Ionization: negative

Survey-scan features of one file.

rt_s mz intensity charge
887 172.832 2.6e1 -
888 125.898 8.1e0 -
888 405.270 4.1e1 -
889 641.371 5.1e0 -
889 397.222 1.5e1 -
889 168.830 1.2e1 -
890 485.281 2.6e1 -
890 707.446 2.0e1 -
890 118.930 1.6e1 -
892 184.859 1.1e1 -
892 421.220 1.8e1 -
893 135.893 9.5e0 -
894 168.838 1.7e1 -
894 169.877 9.9e0 -
894 210.828 9.1e0 -
895 197.859 9.8e0 -
896 118.902 1.8e1 -
896 198.864 7.1e0 -
896 112.985 2.4e1 -
897 485.280 2.7e1 -
897 169.874 9.0e0 -
898 120.903 8.4e0 -
899 485.272 3.0e1 -
899 234.820 1.6e1 -
899 341.723 8.1e0 -
899 325.185 4.8e1 -
899 176.861 1.5e1 -
899 123.900 1.1e1 -
900 114.935 2.6e1 -
901 421.230 1.7e1 -
901 144.922 4.3e1 -
901 486.273 1.3e1 -
901 141.930 6.4e0 -
902 142.942 5.1e0 -
902 683.459 2.2e1 -
903 743.496 1.5e1 -
903 184.863 1.5e1 -
903 172.869 2.0e1 -
903 681.435 1.9e1 -
904 274.786 2.2e1 -
904 713.171 1.9e1 -
904 169.872 1.1e1 -
904 344.861 6.1e0 -
904 197.856 1.6e1 -
904 326.176 6.1e0 -
905 201.854 2.2e1 -
905 136.890 4.2e1 -
905 189.858 1.2e1 -
905 178.860 8.9e0 -
906 112.982 2.8e1 -
906 101.932 2.7e1 -
906 310.746 1.5e1 -
906 341.716 1.0e1 -
907 118.930 2.6e1 -
907 176.861 1.5e1 -
908 325.187 4.8e1 -
908 201.857 2.4e1 -
908 170.833 1.7e1 -
908 713.180 1.9e1 1
908 421.229 1.7e1 -
908 925.201 1.2e1 -
908 425.106 7.1e0 -
909 485.279 3.1e1 -
909 168.837 1.5e1 -
909 638.139 8.1e0 -
910 236.822 7.1e0 -
910 112.986 2.7e1 -
911 184.866 1.4e1 -
911 476.636 6.1e0 -
912 216.852 4.7e1 -
912 711.495 1.4e1 -
912 283.781 1.4e1 -
912 272.790 1.3e1 -
912 425.104 9.1e0 -
912 272.786 1.7e1 -
913 170.836 1.3e1 -
913 465.312 1.1e1 -
913 160.847 7.1e0 -
913 395.257 3.4e1 -
913 113.928 2.6e1 -
913 406.258 2.3e1 -
914 308.745 1.9e1 -
914 176.857 1.6e1 -
914 135.896 1.5e1 -
914 374.716 2.0e1 -
915 217.854 1.8e1 -
915 956.444 7.1e0 -
915 743.484 1.3e1 -
916 123.905 1.5e1 -
916 749.457 1.2e1 -
918 325.186 4.3e1 -
918 201.852 2.5e1 -
918 138.886 1.2e1 -
918 306.751 1.1e1 -
919 101.930 3.7e1 -
920 118.930 2.8e1 -
920 291.773 6.7e0 -
921 683.459 2.4e1 -
921 197.857 1.7e1 -
922 457.307 3.6e1 -
922 210.822 1.3e1 -
922 383.708 9.1e0 -
922 705.457 8.1e0 -
923 682.448 1.5e1 -
923 293.180 3.7e1 -
923 112.985 3.0e1 -
924 145.927 1.3e1 -
924 216.855 4.5e1 -
925 114.933 4.5e1 -
925 406.270 3.3e1 -
925 174.863 2.7e1 -
925 208.826 2.7e1 -
925 684.485 2.0e1 -
925 218.827 1.5e1 -
925 190.853 1.0e1 -
925 293.174 3.1e1 -
925 276.785 2.0e1 -
925 272.791 2.0e1 -
925 283.774 1.4e1 -
926 713.161 2.2e1 -
926 308.755 1.8e1 -
926 218.823 1.1e1 -
926 202.857 6.1e0 -
927 407.265 1.6e1 -
927 214.861 1.4e1 -
927 185.866 1.1e1 -
928 681.554 8.1e0 -
928 159.864 6.1e0 -
928 125.928 4.6e1 -
928 681.460 2.7e1 -
928 217.853 1.7e1 -
928 669.487 1.5e1 -
929 174.861 3.1e1 -
929 189.857 1.0e1 -
930 293.179 3.7e1 -
930 713.181 2.1e1 -
930 141.921 1.3e1 -
930 485.281 3.4e1 -
930 201.855 3.1e1 -
930 925.220 2.8e1 -
930 234.818 1.9e1 -
930 397.236 8.1e0 -
931 184.864 2.2e1 -
931 136.892 3.9e1 -
931 681.438 2.0e1 -
931 135.896 1.8e1 -
931 198.869 1.4e1 -
931 169.873 1.3e1 -
931 425.093 1.0e1 -
932 299.776 2.1e1 -
932 697.508 1.1e1 -
932 174.865 2.3e1 -
933 341.716 1.2e1 -
933 216.847 4.0e1 -
933 274.786 3.4e1 -
933 421.219 1.4e1 -
934 308.748 2.6e1 -
934 214.866 1.6e1 -
934 338.741 1.0e1 -
935 374.717 1.5e1 -
935 297.786 1.0e1 -
935 283.780 1.4e1 -
936 585.384 1.5e1 -
936 101.931 4.1e1 -
937 325.188 4.1e1 -
937 184.860 2.5e1 -
937 407.264 1.5e1 -
937 216.851 4.4e1 -
937 683.459 2.5e1 -
937 744.477 1.3e1 -
937 492.088 9.4e0 -
938 274.790 2.9e1 -
938 341.715 1.3e1 -
938 137.890 5.3e0 -
938 682.457 1.6e1 -
938 465.307 1.5e1 -
938 172.863 1.0e1 -
939 138.893 6.7e0 -
939 406.273 2.9e1 -
939 210.824 1.5e1 -
939 714.167 1.4e1 -
940 713.174 2.8e1 -
940 184.867 2.4e1 -
940 375.721 9.8e0 -
940 218.819 2.2e1 -
941 174.861 1.9e1 -
941 613.397 1.8e1 -
941 685.473 1.5e1 -
942 197.855 1.9e1 -
942 374.713 1.6e1 -
942 695.520 1.3e1 -
942 477.186 5.1e0 -
943 310.747 2.2e1 -
944 174.866 2.0e1 -
944 599.365 1.7e1 -
944 236.804 1.1e1 -
945 293.174 3.3e1 -
945 208.828 2.6e1 -
945 263.157 2.3e1 -
945 276.791 1.3e1 -
